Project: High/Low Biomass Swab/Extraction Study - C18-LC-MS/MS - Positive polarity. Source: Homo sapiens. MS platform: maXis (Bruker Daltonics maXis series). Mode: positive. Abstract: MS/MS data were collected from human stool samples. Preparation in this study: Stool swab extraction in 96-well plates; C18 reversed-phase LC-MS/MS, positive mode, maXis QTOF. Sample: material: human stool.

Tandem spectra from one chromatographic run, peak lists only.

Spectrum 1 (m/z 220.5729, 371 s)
76.9588 7
87.0417 7
105.0331 100
106.0352 13
109.1021 8
139.1051 6
148.9777 8
150.9823 8
159.1184 9
160.9904 47
161.9878 6
163.0756 34
179.0023 31
180.0084 6
181.0134 10
191.0075 8
191.0597 7
194.9709 7
197.0122 43
198.0138 11
199.9241 11
200.0558 9
209.0658 77
209.1044 11
210.0612 11
211.0236 8
215.0229 14
218.0704 33

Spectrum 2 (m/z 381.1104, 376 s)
107.0909 12
109.1022 14
112.0479 11
133.0890 16
148.1176 12
159.1108 13
165.1281 17
178.1681 17
179.0742 14
185.0266 11
199.1379 11
207.1370 11
208.1283 14
213.0532 14
227.1860 12
262.2246 16
271.1563 14
272.2181 14
281.2123 12
289.2284 12
303.6732 12
318.1153 13
322.3075 25
336.2313 13
351.3259 14
359.2292 14
379.3353 13
381.1107 100

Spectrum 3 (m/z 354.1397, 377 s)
95.0843 9
99.0745 9
105.0330 100
128.0683 16
140.1108 12
163.0755 88
164.0800 16
165.0950 9
181.1555 10
192.1057 10
204.0640 10
227.1294 10
230.1405 9
253.0882 11
254.0855 9
254.2479 42
255.2493 26
278.2079 9
285.0544 10
293.1181 21
304.0650 10
309.2876 9
312.1578 12
331.3061 9
335.2915 17
336.3299 9
343.1128 10
354.1375 55

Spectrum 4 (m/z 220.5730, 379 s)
95.0513 8
95.0882 6
105.0335 89
106.0377 12
107.0395 7
138.0474 6
141.9642 7
150.9817 7
160.9912 40
161.0945 6
161.9985 6
163.0739 19
174.0968 6
176.9600 7
179.0015 30
180.0066 6
194.9745 8
197.0117 19
198.0134 6
199.0257 7
205.0165 7
209.0657 100
209.1277 8
212.0706 6
214.0673 7
215.0186 27
216.0344 8
218.0741 45

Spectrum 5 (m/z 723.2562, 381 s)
87.0454 2
133.0866 4
163.0773 4
184.0733 3
213.2180 4
220.1753 2
225.0788 2
297.9422 2
333.2557 2
365.1368 11
365.2153 2
366.1374 5
377.7223 2
378.2336 3
381.1119 100
381.1899 3
382.1131 27
382.7155 2
383.1125 12
384.1774 2
477.2887 3
503.0724 3
550.2759 2
583.3208 2
627.4777 3
644.4971 12
645.4987 5
721.4792 9

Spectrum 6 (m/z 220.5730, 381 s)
85.0646 6
96.0912 5
105.0337 100
106.0468 6
108.9713 6
130.9371 6
132.0817 6
150.9814 6
157.0562 6
160.9911 37
161.9929 6
163.0742 49
164.0771 5
164.9824 5
175.0081 6
179.0007 54
180.0092 6
188.9988 7
197.0120 21
198.0160 7
203.0199 6
209.0310 9
209.0640 92
215.0199 15
216.0283 14
217.0738 8
218.0681 34
219.0350 6

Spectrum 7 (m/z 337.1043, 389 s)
81.0315 5
85.1010 6
99.1158 5
100.9233 5
100.9712 5
113.1329 6
115.0838 5
121.0677 5
127.1450 5
171.1472 5
171.9988 7
183.1353 6
199.0393 5
207.1023 4
234.1157 5
252.0070 6
256.1045 5
257.1459 6
269.0841 6
271.0945 5
273.0415 5
297.0603 5
315.1641 5
327.1890 5
327.6711 5
330.2060 5
335.1770 9
337.1064 100

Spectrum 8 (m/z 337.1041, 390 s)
99.1189 9
105.0329 6
124.9997 6
125.1308 6
127.1451 7
148.1173 6
151.0889 7
161.1360 9
165.1661 8
169.1607 6
176.0932 8
189.1352 7
191.1585 6
194.9818 7
242.2714 6
244.1752 7
247.0824 7
257.1523 6
269.1559 6
272.0765 8
289.0824 9
293.0680 7
294.2059 8
319.1616 6
319.7089 6
335.1785 10
335.2522 7
337.1049 100

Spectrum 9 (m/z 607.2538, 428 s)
89.0622 5
105.0352 9
133.0866 12
163.0765 100
164.0783 17
166.0933 5
177.1144 10
207.0596 7
218.1061 5
221.1204 10
364.1899 4
365.1199 4
365.1396 5
369.1353 4
395.3629 11
427.1797 7
427.3529 5
447.3797 4
535.6411 5
589.4055 4
603.3988 6
604.3153 6
604.3333 7
604.3923 9
604.4506 5
605.3200 5
605.4081 4
605.4584 7

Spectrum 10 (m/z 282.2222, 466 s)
77.9528 4
85.0611 4
91.0927 3
109.1044 3
111.1177 4
125.0979 3
131.0011 3
133.1076 3
134.0958 10
141.0964 4
143.0847 3
143.1038 3
147.0502 3
149.0605 5
151.0259 3
173.0832 3
177.1084 3
179.1888 5
186.1127 4
201.1239 3
211.1333 6
212.1346 6
213.0477 4
223.1059 3
225.0822 3
239.1229 3
245.8722 3
282.2223 100

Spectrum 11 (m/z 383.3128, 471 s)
95.0881 3
97.0997 9
114.0904 4
121.1029 6
125.0943 2
138.8263 3
149.1330 3
151.1453 3
169.1557 3
171.2073 2
179.1751 2
199.1763 2
203.1786 4
214.2549 2
220.0306 3
227.1745 2
263.2008 2
303.3038 3
321.6603 3
337.3511 3
338.3427 26
339.3442 7
360.1898 2
369.2957 2
381.2797 4
381.3494 4
381.3849 5
383.3129 100

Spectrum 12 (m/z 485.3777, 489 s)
81.0304 17
93.0671 6
98.0795 6
101.0233 7
115.1160 9
125.0665 6
155.0914 8
173.0698 6
185.1327 7
186.1424 6
190.9911 6
193.1375 6
201.1320 5
201.1686 5
214.1526 11
222.1473 6
231.1932 6
243.1719 6
272.2081 6
288.2687 6
301.2354 7
303.1570 6
339.2857 5
350.3835 7
368.3297 8
406.3399 6
483.3784 7
485.3796 100

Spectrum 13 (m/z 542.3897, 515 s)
81.0316 59
99.0842 25
115.0787 17
115.1122 84
116.1171 24
117.0906 53
155.1128 19
159.1384 24
173.1526 100
175.1342 41
185.1328 35
186.1395 17
214.1537 35
231.1954 20
233.1695 36
233.2010 19
243.1739 44
256.9612 19
270.2955 18
272.1968 24
325.2679 17
330.2381 21
365.3059 22
369.2559 23
485.3578 21
487.3265 21
503.3433 19
510.3352 18

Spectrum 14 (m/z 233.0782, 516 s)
87.0658 9
110.0720 14
134.0701 10
147.0788 2
172.0957 37
172.9233 3
173.0951 13
175.0975 8
176.0749 14
204.1034 10
206.1451 15
209.0354 12
233.0775 100

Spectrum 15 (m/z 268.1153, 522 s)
95.0861 14
101.0595 59
109.1021 3
126.0623 10
133.0889 17
143.1177 2
167.1038 10
171.0902 10
172.0985 43
172.1233 23
184.2106 13
186.1116 75
187.1188 11
201.1037 11
211.0697 11
213.1139 9
226.8629 10
243.0087 8
249.1515 13
251.1999 7
261.0858 8
266.1733 12
268.1165 100

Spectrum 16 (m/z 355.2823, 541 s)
87.0955 8
169.9713 5
177.1609 8
180.0625 10
182.9069 5
201.1319 5
214.1282 7
219.0437 6
226.1089 6
226.9528 5
227.0576 7
254.1296 5
293.0037 8
293.1739 6
294.1688 7
295.1449 7
297.1978 5
304.6924 5
313.2157 5
320.2570 6
321.3110 5
338.3379 8
339.0513 5
339.3380 6
353.0681 5
353.2652 8
353.3578 13
355.2830 100

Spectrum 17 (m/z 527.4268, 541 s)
108.0848 9
115.1138 12
121.1029 10
134.0586 10
146.1255 9
172.9129 11
186.0556 9
186.1125 9
212.0733 10
212.1457 8
255.1544 10
262.1922 9
280.2507 12
332.1023 9
336.6796 11
362.9276 11
389.2305 9
485.4017 9
487.3792 8
509.3966 9
524.3313 10
524.7548 9
525.1374 13
525.2930 9
525.3524 10
525.4109 49
525.8712 10
527.4275 100

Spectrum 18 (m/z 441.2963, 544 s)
101.0703 28
102.0770 31
135.1240 27
137.1375 28
147.1244 40
148.9823 26
155.0812 25
173.0171 29
177.1129 26
189.1597 19
200.8581 21
203.1838 31
212.1974 23
215.1035 20
217.2022 30
229.0358 25
271.0901 26
304.8862 27
320.3239 22
359.1227 29
365.1422 23
410.3809 25
416.3662 22
423.2150 28
438.5006 23
439.3723 31
439.5002 20
441.2966 100

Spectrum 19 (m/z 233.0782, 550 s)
87.0462 11
97.0738 11
109.0812 14
110.0698 16
159.0894 9
168.0377 7
172.0958 21
173.0990 12
174.0623 8
174.1010 10
174.1279 1
176.1222 12
184.1592 8
186.1069 10
202.8072 12
216.9417 16
231.1772 7
233.0775 100

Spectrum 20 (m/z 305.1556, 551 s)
91.0526 12
107.0701 5
125.0642 12
127.1114 8
129.1729 5
161.0452 11
184.8884 9
191.0349 5
191.0706 10
212.2469 15
230.0933 6
245.1176 7
265.0553 7
278.2206 11
285.2451 8
293.7561 11
303.1214 9
303.1705 9
305.1548 100

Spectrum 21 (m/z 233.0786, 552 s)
87.0434 11
96.9271 12
130.0842 9
172.0970 50
173.1004 18
175.1002 13
175.1318 6
176.0802 11
177.1292 11
189.1327 13
190.9087 12
192.9082 10
193.0795 11
230.2384 3
233.0797 100

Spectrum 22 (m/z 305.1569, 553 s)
82.9507 23
94.0614 19
138.9036 24
141.1575 18
165.1101 24
181.1847 4
199.1687 8
207.1169 4
238.0997 14
246.1648 21
260.1199 23
264.0499 21
287.2198 26
303.1337 27
303.1639 9
305.1573 100

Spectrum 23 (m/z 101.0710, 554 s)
100.1102 28
101.0713 100

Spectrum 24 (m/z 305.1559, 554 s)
90.9807 16
113.0646 18
136.0875 10
138.9013 10
139.0818 21
170.1632 1
200.1155 9
200.8559 11
219.1704 11
220.0750 38
220.8868 1
221.0376 12
227.1806 12
237.1865 12
245.0930 13
245.1429 15
246.1057 13
247.1298 11
288.1339 12
303.1317 7
303.1918 14
305.1586 100

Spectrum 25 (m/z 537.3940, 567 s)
100.8995 4
133.0844 5
146.0199 7
175.0135 9
175.1345 6
184.8852 4
226.9500 4
250.2507 5
261.1091 4
264.2665 5
267.1509 4
278.2907 5
282.2799 5
284.8126 4
315.1930 4
330.2248 5
331.2083 4
337.1161 6
339.1102 4
355.8646 5
365.1356 7
405.9290 4
489.8011 4
497.3719 4
534.4299 5
534.8412 4
535.3239 7
537.3962 100

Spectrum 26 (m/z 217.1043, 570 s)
80.9457 20
90.9749 25
95.0842 25
124.0125 16
147.8102 6
151.0524 26
158.0892 20
171.1006 21
187.0929 20
189.1162 34
190.8398 17
201.7950 10
202.0662 19
202.1001 32
203.0991 20
217.1070 100

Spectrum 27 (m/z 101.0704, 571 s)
100.0742 30
100.1120 29
101.0713 100
101.1079 47

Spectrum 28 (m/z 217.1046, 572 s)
80.9439 12
82.9456 16
90.9757 18
157.0387 12
158.0843 12
162.1093 10
163.1082 16
176.1462 12
177.0709 13
181.0750 11
199.0704 8
199.0957 17
201.1911 20
217.1041 100

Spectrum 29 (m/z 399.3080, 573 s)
108.0786 8
122.1004 12
163.0802 13
169.0574 6
176.9836 9
229.0964 6
239.1193 9
254.0947 10
261.1151 7
262.1149 11
311.2904 8
327.1319 7
327.2146 10
338.3378 7
339.2417 6
352.1459 6
352.8085 6
354.2758 8
356.3820 12
381.3202 8
382.4081 6
397.1707 8
397.2417 10
397.2908 7
397.3526 6
397.4015 12
397.4319 11
399.3086 100

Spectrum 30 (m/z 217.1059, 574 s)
80.9471 14
101.0594 19
101.0854 3
111.8923 2
135.0667 18
156.0985 12
159.1087 14
160.0940 21
173.1067 18
174.1021 15
174.1257 19
176.0779 12
176.2204 8
177.1189 19
183.1035 5
183.1547 16
189.0810 16
198.1125 22
199.0960 18
199.1325 16
201.0731 19
217.1053 100
